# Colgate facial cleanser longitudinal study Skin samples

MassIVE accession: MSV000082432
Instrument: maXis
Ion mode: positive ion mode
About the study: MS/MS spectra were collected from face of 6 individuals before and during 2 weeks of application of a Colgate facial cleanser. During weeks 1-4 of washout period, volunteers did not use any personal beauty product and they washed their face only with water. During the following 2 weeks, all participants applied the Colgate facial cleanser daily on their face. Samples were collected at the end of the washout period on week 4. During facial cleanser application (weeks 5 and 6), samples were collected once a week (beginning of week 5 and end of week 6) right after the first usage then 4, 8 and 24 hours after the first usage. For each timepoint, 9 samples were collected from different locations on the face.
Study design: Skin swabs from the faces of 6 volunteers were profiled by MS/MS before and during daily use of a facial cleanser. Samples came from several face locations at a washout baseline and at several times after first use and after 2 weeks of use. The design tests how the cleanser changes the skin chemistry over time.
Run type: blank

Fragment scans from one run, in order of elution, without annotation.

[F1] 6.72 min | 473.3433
87.043 ... 13
104.070 ... 16
111.083 ... 18
117.089 ... 27
121.064 ... 12
271.202 ... 14
319.220 ... 13
377.196 ... 12
393.214 ... 14
473.337 ... 100

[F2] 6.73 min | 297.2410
103.077 ... 28
220.147 ... 14
237.114 ... 14
239.236 ... 23
255.229 ... 17
257.240 ... 14
259.126 ... 12
262.257 ... 19
295.157 ... 12
297.239 ... 100

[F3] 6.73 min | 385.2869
107.067 ... 100
110.073 ... 65
141.088 ... 65
324.320 ... 69
339.250 ... 32
367.309 ... 50
383.159 ... 39
383.207 ... 65
383.291 ... 59
383.321 ... 51

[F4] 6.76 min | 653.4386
173.128 ... 8
175.132 ... 10
184.082 ... 9
194.127 ... 10
197.121 ... 10
435.307 ... 10
443.235 ... 10
493.332 ... 9
637.415 ... 11
653.434 ... 100

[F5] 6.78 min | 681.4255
108.053 ... 5
155.065 ... 5
189.108 ... 4
240.149 ... 5
247.166 ... 4
355.175 ... 5
433.313 ... 6
493.321 ... 8
679.411 ... 10
681.435 ... 100

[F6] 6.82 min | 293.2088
95.088 ... 45
109.100 ... 61
135.082 ... 59
145.100 ... 100
163.104 ... 60
165.129 ... 36
269.043 ... 38
275.206 ... 44
277.137 ... 36
291.147 ... 41

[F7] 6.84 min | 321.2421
99.044 ... 71
107.067 ... 78
144.112 ... 100
187.146 ... 70
189.113 ... 65
189.157 ... 73
233.152 ... 60
261.181 ... 82
294.209 ... 75
319.134 ... 58

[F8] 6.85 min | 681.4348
133.087 ... 6
163.109 ... 4
293.216 ... 4
297.165 ... 5
466.221 ... 4
469.336 ... 4
478.323 ... 3
483.271 ... 3
679.429 ... 13
681.432 ... 100

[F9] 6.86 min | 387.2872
87.053 ... 5
137.095 ... 8
174.135 ... 6
209.114 ... 6
211.124 ... 6
256.131 ... 4
281.145 ... 5
307.113 ... 5
385.176 ... 10
387.288 ... 100

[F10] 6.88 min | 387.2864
139.098 ... 4
217.946 ... 2
273.022 ... 6
299.179 ... 4
324.322 ... 5
327.228 ... 7
346.154 ... 4
364.921 ... 2
385.291 ... 4
387.283 ... 100

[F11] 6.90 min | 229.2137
97.063 ... 33
151.147 ... 28
192.175 ... 12
229.213 ... 100

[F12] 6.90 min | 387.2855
125.049 ... 18
131.043 ... 5
165.134 ... 22
272.110 ... 10
309.211 ... 20
325.309 ... 25
328.256 ... 22
329.129 ... 14
385.260 ... 22
387.288 ... 100

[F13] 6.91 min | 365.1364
93.075 ... 23
263.235 ... 13
268.194 ... 23
289.179 ... 11
319.143 ... 14
323.225 ... 15
349.208 ... 20
363.256 ... 11
363.304 ... 15
365.139 ... 100

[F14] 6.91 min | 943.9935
138.058 ... 76
165.099 ... 92
292.129 ... 85
305.211 ... 100
437.284 ... 68
455.267 ... 75
546.331 ... 68
679.407 ... 66
830.556 ... 78
850.601 ... 71

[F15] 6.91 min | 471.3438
107.086 ... 11
187.143 ... 17
194.161 ... 9
211.066 ... 12
234.069 ... 10
241.117 ... 11
312.242 ... 10
337.178 ... 15
469.249 ... 10
471.341 ... 100

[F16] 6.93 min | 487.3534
82.942 ... 7
97.063 ... 4
101.061 ... 8
191.143 ... 5
227.131 ... 6
319.154 ... 6
337.235 ... 4
385.141 ... 8
485.328 ... 13
487.355 ... 100

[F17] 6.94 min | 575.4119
90.052 ... 13
125.096 ... 11
137.095 ... 14
147.111 ... 13
171.099 ... 14
241.160 ... 11
278.106 ... 19
573.359 ... 11
573.423 ... 10
575.404 ... 100

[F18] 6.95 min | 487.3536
123.074 ... 8
157.119 ... 7
193.089 ... 9
212.064 ... 8
237.114 ... 7
265.194 ... 8
288.186 ... 8
485.108 ... 10
485.199 ... 8
487.353 ... 100

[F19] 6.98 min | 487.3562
197.138 ... 15
233.173 ... 13
263.044 ... 60
264.048 ... 28
375.171 ... 70
376.176 ... 23
427.221 ... 17
431.237 ... 100
432.242 ... 23
485.306 ... 13

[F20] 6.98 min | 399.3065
168.107 ... 15
227.126 ... 13
239.230 ... 10
261.032 ... 12
317.205 ... 7
334.198 ... 10
379.308 ... 6
381.278 ... 12
397.199 ... 6
399.303 ... 100

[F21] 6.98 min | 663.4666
101.070 ... 15
151.109 ... 14
163.146 ... 13
189.108 ... 13
378.185 ... 11
493.324 ... 17
660.461 ... 12
661.394 ... 26
661.463 ... 22
663.467 ... 100

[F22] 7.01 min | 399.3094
80.947 ... 15
95.083 ... 23
135.082 ... 18
151.150 ... 24
175.149 ... 13
181.122 ... 15
185.076 ... 13
204.925 ... 16
239.234 ... 19
399.307 ... 100

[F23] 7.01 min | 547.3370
263.047 ... 34
319.109 ... 48
375.171 ... 64
376.174 ... 17
431.234 ... 20
432.231 ... 25
487.294 ... 100
488.304 ... 41
509.277 ... 41
547.330 ... 27

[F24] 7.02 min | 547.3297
263.047 ... 58
319.112 ... 32
375.172 ... 86
431.233 ... 26
432.231 ... 20
487.300 ... 100
488.300 ... 28
509.276 ... 30
545.353 ... 18
547.331 ... 27

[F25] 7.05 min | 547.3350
263.042 ... 28
264.050 ... 24
319.108 ... 67
375.171 ... 100
376.175 ... 23
431.239 ... 36
487.296 ... 91
488.298 ... 25
509.277 ... 21
545.351 ... 33

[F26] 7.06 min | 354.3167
105.032 ... 20
123.075 ... 22
212.203 ... 20
230.135 ... 18
312.294 ... 17
323.293 ... 22
332.294 ... 18
335.327 ... 23
336.291 ... 27
354.312 ... 100

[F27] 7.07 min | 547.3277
161.089 ... 13
263.044 ... 15
351.997 ... 11
375.171 ... 25
376.182 ... 14
431.231 ... 29
487.293 ... 100
488.295 ... 14
509.285 ... 14
545.344 ... 48

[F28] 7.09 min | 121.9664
104.958 ... 10
121.965 ... 100

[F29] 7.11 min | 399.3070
181.103 ... 21
195.070 ... 27
206.040 ... 20
314.118 ... 4
319.157 ... 16
337.161 ... 19
381.328 ... 22
397.326 ... 14
399.305 ... 100

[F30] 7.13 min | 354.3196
172.123 ... 18
227.126 ... 19
238.118 ... 14
331.300 ... 90
332.152 ... 21
332.315 ... 31
335.285 ... 30
337.273 ... 15
338.338 ... 24
354.317 ... 100

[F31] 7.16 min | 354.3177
125.135 ... 31
147.089 ... 22
215.168 ... 34
217.034 ... 23
225.218 ... 22
331.303 ... 100
338.341 ... 34
349.311 ... 28
352.214 ... 20
354.319 ... 82

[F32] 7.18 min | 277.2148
105.069 ... 24
120.037 ... 24
164.982 ... 19
193.970 ... 23
233.128 ... 14
243.118 ... 24
259.178 ... 13
260.243 ... 18
277.211 ... 100

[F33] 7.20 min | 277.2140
138.057 ... 5
139.056 ... 19
166.095 ... 13
261.217 ... 13
277.212 ... 100

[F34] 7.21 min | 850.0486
241.154 ... 11
247.177 ... 13
248.920 ... 14
675.975 ... 25
807.995 ... 100
809.004 ... 12
809.997 ... 14
847.507 ... 22
848.518 ... 12
850.044 ... 36

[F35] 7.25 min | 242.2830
101.058 ... 6
225.146 ... 4
227.145 ... 9
242.281 ... 100

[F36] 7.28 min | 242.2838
135.114 ... 15
223.203 ... 11
242.286 ... 100

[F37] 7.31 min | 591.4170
165.089 ... 25
167.111 ... 24
225.111 ... 26
233.114 ... 28
277.211 ... 29
337.243 ... 21
381.306 ... 26
412.360 ... 29
589.407 ... 100
591.419 ... 62

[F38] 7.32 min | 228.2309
109.105 ... 11
121.104 ... 13
127.106 ... 2
210.162 ... 1
228.228 ... 100

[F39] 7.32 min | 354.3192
77.004 ... 26
95.014 ... 18
97.107 ... 21
99.064 ... 23
133.105 ... 17
243.207 ... 18
313.290 ... 36
331.305 ... 100
335.293 ... 27
352.123 ... 15

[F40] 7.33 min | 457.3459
95.085 ... 14
123.119 ... 18
141.086 ... 14
174.127 ... 18
315.190 ... 19
327.276 ... 13
377.317 ... 16
389.320 ... 16
455.319 ... 20
457.351 ... 100

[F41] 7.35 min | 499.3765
97.099 ... 24
196.144 ... 22
209.080 ... 23
227.124 ... 21
347.217 ... 26
355.272 ... 24
455.318 ... 20
497.295 ... 28
497.353 ... 50
499.378 ... 100

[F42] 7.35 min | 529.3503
93.067 ... 19
179.144 ... 14
255.938 ... 13
267.220 ... 14
319.226 ... 49
337.227 ... 18
339.219 ... 20
453.352 ... 17
485.261 ... 13
529.344 ... 100

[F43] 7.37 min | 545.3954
123.044 ... 56
123.112 ... 56
125.060 ... 53
191.102 ... 49
237.107 ... 72
285.071 ... 53
379.285 ... 54
489.280 ... 54
491.470 ... 62
543.364 ... 100

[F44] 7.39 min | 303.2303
117.092 ... 17
267.156 ... 12
301.122 ... 15
303.228 ... 100

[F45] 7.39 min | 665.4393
123.039 ... 9
173.139 ... 8
217.125 ... 12
392.228 ... 9
423.360 ... 10
493.333 ... 12
662.440 ... 9
663.403 ... 15
663.440 ... 19
665.438 ... 100

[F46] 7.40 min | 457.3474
110.100 ... 100
118.085 ... 69
127.077 ... 45
163.080 ... 58
187.154 ... 46
341.239 ... 54
400.156 ... 62
421.354 ... 71
455.323 ... 71
455.383 ... 58

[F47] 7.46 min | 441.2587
135.117 ... 8
137.101 ... 8
145.106 ... 8
162.088 ... 10
163.074 ... 9
305.251 ... 12
425.332 ... 9
426.332 ... 9
439.217 ... 9
441.260 ... 100

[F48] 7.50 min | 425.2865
147.118 ... 2
153.093 ... 3
165.053 ... 3
211.139 ... 3
237.230 ... 3
256.207 ... 2
333.116 ... 3
423.204 ... 2
423.302 ... 9
425.285 ... 100

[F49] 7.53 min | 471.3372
143.067 ... 17
159.110 ... 18
177.101 ... 24
184.078 ... 18
255.112 ... 17
297.278 ... 21
312.260 ... 22
451.323 ... 19
469.408 ... 21
471.337 ... 100

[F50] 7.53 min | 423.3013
107.066 ... 99
149.020 ... 79
159.114 ... 78
166.085 ... 100
171.082 ... 84
195.127 ... 69
263.124 ... 84
377.319 ... 69
400.063 ... 69
421.149 ... 88

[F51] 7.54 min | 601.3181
95.083 ... 56
212.123 ... 60
259.038 ... 60
295.148 ... 68
305.175 ... 61
329.186 ... 75
401.124 ... 55
471.191 ... 61
527.227 ... 100
582.441 ... 57

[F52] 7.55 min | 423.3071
137.104 ... 16
139.113 ... 17
151.094 ... 15
183.173 ... 18
245.189 ... 17
257.158 ... 17
325.198 ... 15
421.117 ... 15
421.300 ... 19
423.308 ... 100

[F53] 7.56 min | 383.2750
109.063 ... 35
204.122 ... 15
239.231 ... 30
252.062 ... 17
323.249 ... 19
337.267 ... 16
338.336 ... 17
365.314 ... 23
381.290 ... 16
383.275 ... 100

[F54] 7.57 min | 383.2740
199.154 ... 20
209.075 ... 19
217.016 ... 27
221.232 ... 24
225.166 ... 22
239.236 ... 19
267.152 ... 28
347.290 ... 21
365.323 ... 18
383.272 ... 100

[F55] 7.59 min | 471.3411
81.066 ... 8
93.069 ... 8
143.100 ... 10
147.080 ... 9
219.182 ... 7
277.088 ... 7
311.247 ... 10
455.055 ... 7
469.335 ... 10
471.336 ... 100

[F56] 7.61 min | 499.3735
97.067 ... 23
175.146 ... 27
191.181 ... 42
236.156 ... 24
241.102 ... 27
249.187 ... 45
439.358 ... 44
479.345 ... 22
497.353 ... 56
499.372 ... 100

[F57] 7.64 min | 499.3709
95.088 ... 51
111.121 ... 38
113.060 ... 31
191.184 ... 31
205.118 ... 31
207.109 ... 38
239.230 ... 37
497.319 ... 32
497.355 ... 100
499.371 ... 44

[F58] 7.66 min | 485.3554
95.083 ... 21
161.132 ... 24
187.149 ... 20
213.116 ... 34
231.121 ... 59
232.136 ... 20
239.242 ... 24
313.270 ... 100
425.341 ... 35
483.370 ... 40

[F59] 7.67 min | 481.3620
143.076 ... 96
159.112 ... 73
173.133 ... 85
216.181 ... 73
243.138 ... 73
292.154 ... 100
308.161 ... 73
313.272 ... 73
322.249 ... 82
344.124 ... 78

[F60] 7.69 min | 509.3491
99.046 ... 18
113.059 ... 20
137.059 ... 17
139.107 ... 17
178.127 ... 15
201.167 ... 16
259.153 ... 19
326.095 ... 17
507.347 ... 75
509.344 ... 100

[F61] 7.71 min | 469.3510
84.090 ... 18
105.071 ... 19
109.067 ... 17
157.091 ... 34
180.102 ... 19
189.111 ... 26
215.135 ... 21
467.216 ... 23
467.330 ... 37
469.356 ... 100

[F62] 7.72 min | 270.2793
107.087 ... 9
184.093 ... 10
211.209 ... 8
235.208 ... 10
247.227 ... 7
270.276 ... 100

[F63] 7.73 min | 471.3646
111.082 ... 5
151.079 ... 5
163.112 ... 6
231.121 ... 4
235.968 ... 5
367.129 ... 5
397.289 ... 5
468.312 ... 5
469.342 ... 13
471.362 ... 100

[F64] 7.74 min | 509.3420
227.147 ... 36
234.133 ... 31
240.182 ... 28
249.163 ... 29
349.167 ... 38
364.285 ... 28
399.200 ... 33
449.340 ... 39
507.335 ... 30
507.371 ... 100

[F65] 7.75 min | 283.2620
88.077 ... 79
99.118 ... 59
143.070 ... 54
149.142 ... 60
169.191 ... 51
177.161 ... 80
195.164 ... 52
237.225 ... 50
247.246 ... 100
263.290 ... 87

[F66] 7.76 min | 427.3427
91.051 ... 78
149.131 ... 82
161.103 ... 88
173.122 ... 78
201.159 ... 61
258.222 ... 100
324.291 ... 61
407.359 ... 72
425.335 ... 76
425.371 ... 96

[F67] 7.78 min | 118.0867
101.021 ... 6
118.087 ... 100

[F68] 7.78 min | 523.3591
105.072 ... 4
155.109 ... 4
171.094 ... 5
173.075 ... 4
211.091 ... 8
244.147 ... 4
293.132 ... 4
313.275 ... 15
521.344 ... 17
523.365 ... 100

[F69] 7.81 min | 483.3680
110.104 ... 16
114.063 ... 12
125.097 ... 18
166.100 ... 18
189.115 ... 14
229.193 ... 14
235.172 ... 12
277.222 ... 25
481.362 ... 49
483.370 ... 100

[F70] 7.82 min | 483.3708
99.046 ... 3
161.095 ... 3
163.110 ... 3
174.119 ... 3
189.116 ... 8
225.105 ... 4
239.241 ... 4
393.361 ... 4
481.366 ... 12
483.373 ... 100

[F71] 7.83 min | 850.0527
167.111 ... 11
175.115 ... 10
231.137 ... 9
299.924 ... 13
655.960 ... 9
808.000 ... 100
809.021 ... 24
846.577 ... 13
847.562 ... 38
850.041 ... 43

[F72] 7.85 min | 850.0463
124.050 ... 16
205.092 ... 14
337.951 ... 21
433.974 ... 14
498.280 ... 15
543.964 ... 15
808.011 ... 100
809.013 ... 43
847.540 ... 17
850.047 ... 17

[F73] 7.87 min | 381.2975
211.092 ... 9
294.069 ... 2
299.156 ... 17
351.178 ... 11
363.315 ... 10
379.313 ... 6
381.297 ... 100

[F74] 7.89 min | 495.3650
125.061 ... 10
137.097 ... 7
165.054 ... 6
211.130 ... 6
229.201 ... 7
381.280 ... 14
412.365 ... 6
457.377 ... 6
493.330 ... 6
495.359 ... 100

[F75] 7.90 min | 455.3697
82.946 ... 10
110.102 ... 10
125.098 ... 12
171.113 ... 8
199.133 ... 10
353.228 ... 8
437.356 ... 15
438.414 ... 9
453.371 ... 11
455.372 ... 100

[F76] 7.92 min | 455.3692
97.097 ... 97
99.121 ... 84
127.081 ... 79
151.112 ... 100
161.129 ... 73
205.083 ... 73
297.241 ... 80
325.292 ... 79
329.234 ... 87
453.282 ... 89

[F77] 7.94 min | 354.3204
95.014 ... 17
97.103 ... 14
109.098 ... 21
147.088 ... 21
214.012 ... 17
254.291 ... 14
315.283 ... 14
331.296 ... 100
332.311 ... 28
354.319 ... 48

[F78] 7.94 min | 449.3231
109.066 ... 100
124.074 ... 88
147.078 ... 90
147.117 ... 97
163.144 ... 85
201.153 ... 79
259.201 ... 98
279.177 ... 82
343.177 ... 94
447.296 ... 79

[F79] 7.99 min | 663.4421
153.086 ... 31
175.102 ... 31
181.130 ... 36
227.122 ... 54
231.117 ... 32
294.210 ... 33
343.228 ... 31
645.491 ... 29
661.448 ... 93
663.448 ... 100

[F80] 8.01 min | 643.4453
95.054 ... 25
213.110 ... 53
227.127 ... 47
231.216 ... 24
331.220 ... 23
387.199 ... 39
387.249 ... 23
483.364 ... 33
625.438 ... 33
643.447 ... 100

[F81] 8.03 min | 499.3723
97.063 ... 19
99.080 ... 19
119.049 ... 21
119.084 ... 30
161.093 ... 40
306.222 ... 18
313.280 ... 20
479.359 ... 19
497.371 ... 100
499.373 ... 69

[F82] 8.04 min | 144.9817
103.955 ... 11
121.966 ... 95
122.969 ... 4
131.960 ... 8
144.981 ... 100

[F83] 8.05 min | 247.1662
123.982 ... 12
124.085 ... 100
124.882 ... 9
204.048 ... 18
247.163 ... 100

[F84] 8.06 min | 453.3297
177.164 ... 34
187.147 ... 31
189.164 ... 20
201.161 ... 21
203.184 ... 38
253.190 ... 18
261.183 ... 24
392.331 ... 31
451.352 ... 100
453.336 ... 45

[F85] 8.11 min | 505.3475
143.105 ... 54
147.041 ... 64
189.096 ... 100
205.133 ... 52
223.130 ... 90
224.994 ... 50
249.109 ... 57
335.297 ... 50
370.236 ... 51
503.387 ... 71

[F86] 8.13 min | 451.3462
93.072 ... 27
123.117 ... 19
149.141 ... 19
151.147 ... 18
195.097 ... 17
203.189 ... 21
277.214 ... 17
356.186 ... 20
391.316 ... 19
449.320 ... 100

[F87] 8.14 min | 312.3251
168.145 ... 77
243.215 ... 52
253.256 ... 100
270.272 ... 63
284.181 ... 82
310.299 ... 63

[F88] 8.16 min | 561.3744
109.066 ... 8
222.082 ... 7
249.109 ... 14
263.163 ... 8
305.133 ... 7
319.221 ... 7
320.239 ... 8
407.252 ... 10
559.395 ... 17
561.378 ... 100

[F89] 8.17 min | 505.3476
149.056 ... 2
151.108 ... 2
164.074 ... 2
208.110 ... 2
379.323 ... 2
457.293 ... 2
503.280 ... 3
503.320 ... 5
503.375 ... 5
505.346 ... 100

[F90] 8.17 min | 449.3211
87.040 ... 12
189.116 ... 11
218.136 ... 10
252.128 ... 13
263.159 ... 10
263.227 ... 13
313.247 ... 9
323.188 ... 10
447.321 ... 24
449.320 ... 100

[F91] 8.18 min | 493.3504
141.089 ... 17
181.164 ... 14
201.169 ... 12
209.121 ... 12
213.109 ... 14
283.080 ... 13
491.299 ... 16
491.329 ... 22
491.373 ... 14
493.346 ... 100

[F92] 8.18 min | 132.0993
86.096 ... 18
98.959 ... 10
103.956 ... 12
121.965 ... 100

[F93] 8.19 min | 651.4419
167.103 ... 9
242.140 ... 6
249.142 ... 9
293.184 ... 6
313.275 ... 7
337.088 ... 6
395.200 ... 15
637.493 ... 8
649.426 ... 26
651.444 ... 100

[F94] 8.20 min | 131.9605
117.969 ... 11
121.966 ... 100
123.971 ... 13
131.964 ... 14

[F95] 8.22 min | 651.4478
117.091 ... 11
121.059 ... 11
173.126 ... 13
177.123 ... 17
238.108 ... 12
351.254 ... 12
648.468 ... 15
649.431 ... 32
649.467 ... 27
651.440 ... 100

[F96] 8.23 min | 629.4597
171.097 ... 79
189.089 ... 68
213.107 ... 92
227.131 ... 79
329.209 ... 68
373.221 ... 100
437.331 ... 77
441.371 ... 64
515.345 ... 68
611.466 ... 67

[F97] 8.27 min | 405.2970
107.082 ... 28
149.059 ... 19
171.144 ... 11
221.122 ... 12
259.147 ... 8
314.095 ... 12
388.215 ... 3
403.334 ... 11
405.297 ... 100

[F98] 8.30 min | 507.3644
153.089 ... 6
195.097 ... 14
225.103 ... 8
242.201 ... 8
247.245 ... 8
259.250 ... 6
277.169 ... 8
491.380 ... 8
505.347 ... 14
507.362 ... 100

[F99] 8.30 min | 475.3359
121.100 ... 46
127.081 ... 29
176.113 ... 58
201.148 ... 35
207.134 ... 34
235.097 ... 44
291.223 ... 35
339.178 ... 32
473.329 ... 51
473.371 ... 100

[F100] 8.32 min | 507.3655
99.043 ... 9
129.054 ... 10
151.073 ... 10
165.091 ... 11
198.210 ... 8
326.273 ... 8
447.409 ... 8
505.347 ... 10
505.381 ... 11
507.362 ... 100

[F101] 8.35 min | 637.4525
125.100 ... 36
183.102 ... 39
310.167 ... 44
343.220 ... 37
382.226 ... 38
397.384 ... 51
493.320 ... 38
599.433 ... 78
634.424 ... 58
635.461 ... 100

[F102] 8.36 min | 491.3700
97.029 ... 5
97.096 ... 6
109.054 ... 5
159.113 ... 5
201.166 ... 6
209.116 ... 8
235.130 ... 34
236.131 ... 17
489.348 ... 6
491.367 ... 100

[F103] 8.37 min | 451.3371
97.028 ... 15
135.079 ... 12
162.102 ... 14
175.070 ... 16
179.179 ... 14
189.123 ... 13
196.146 ... 16
273.180 ... 15
285.183 ... 16
451.334 ... 100

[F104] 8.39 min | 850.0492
429.965 ... 8
460.991 ... 10
563.960 ... 7
596.003 ... 7
675.979 ... 10
695.990 ... 9
808.000 ... 100
809.003 ... 10
847.594 ... 12
850.052 ... 34

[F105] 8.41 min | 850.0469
166.101 ... 9
339.948 ... 10
523.959 ... 11
563.977 ... 11
655.974 ... 12
808.002 ... 100
809.007 ... 11
847.539 ... 20
847.588 ... 10
850.051 ... 53

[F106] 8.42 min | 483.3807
95.089 ... 8
113.056 ... 8
129.058 ... 8
175.107 ... 8
193.122 ... 23
211.131 ... 100
212.145 ... 8
481.363 ... 9
481.470 ... 13
483.385 ... 32

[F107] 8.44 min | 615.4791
217.142 ... 38
293.171 ... 32
311.192 ... 32
313.267 ... 42
317.167 ... 49
335.182 ... 36
359.244 ... 57
427.369 ... 33
455.377 ... 100
613.460 ... 36

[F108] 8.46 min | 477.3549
99.991 ... 11
107.092 ... 12
113.060 ... 7
154.117 ... 7
193.155 ... 7
221.154 ... 7
256.138 ... 6
291.238 ... 7
474.319 ... 7
477.357 ... 100

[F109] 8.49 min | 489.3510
137.125 ... 7
162.106 ... 7
189.091 ... 17
195.137 ... 8
209.111 ... 8
233.115 ... 85
235.129 ... 34
471.368 ... 8
487.344 ... 9
489.349 ... 100

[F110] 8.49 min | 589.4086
124.087 ... 11
185.116 ... 11
193.124 ... 11
233.116 ... 17
305.129 ... 11
333.158 ... 11
333.179 ... 14
587.396 ... 10
587.425 ... 11
589.407 ... 100

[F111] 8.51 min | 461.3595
99.040 ... 6
205.118 ... 21
206.117 ... 5
297.248 ... 5
299.058 ... 7
318.318 ... 5
417.346 ... 7
445.385 ... 5
459.336 ... 8
461.359 ... 100

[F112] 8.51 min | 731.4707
101.071 ... 6
125.082 ... 8
175.128 ... 6
249.105 ... 10
277.140 ... 10
333.201 ... 8
710.498 ... 7
729.455 ... 7
729.501 ... 7
731.471 ... 100

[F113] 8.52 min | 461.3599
113.132 ... 7
205.118 ... 37
206.118 ... 11
283.023 ... 5
423.373 ... 7
441.337 ... 5
443.388 ... 11
459.208 ... 10
459.338 ... 15
461.357 ... 100

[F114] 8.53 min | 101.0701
101.073 ... 100
101.232 ... 4

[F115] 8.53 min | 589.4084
195.064 ... 3
240.114 ... 3
261.167 ... 3
279.235 ... 4
310.299 ... 4
331.145 ... 3
333.165 ... 27
532.458 ... 3
587.404 ... 6
589.405 ... 100

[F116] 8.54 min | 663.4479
133.088 ... 17
173.097 ... 18
249.155 ... 21
277.144 ... 23
339.218 ... 19
405.224 ... 35
407.246 ... 23
660.453 ... 23
661.465 ... 71
663.447 ... 100

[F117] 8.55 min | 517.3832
107.092 ... 21
111.079 ... 18
120.088 ... 15
121.107 ... 21
209.124 ... 16
212.125 ... 17
261.145 ... 84
482.326 ... 15
515.364 ... 76
517.385 ... 100

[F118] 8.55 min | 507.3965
104.072 ... 14
149.097 ... 12
177.088 ... 15
192.105 ... 9
197.133 ... 13
223.130 ... 78
224.133 ... 19
267.218 ... 10
505.380 ... 26
507.401 ... 100
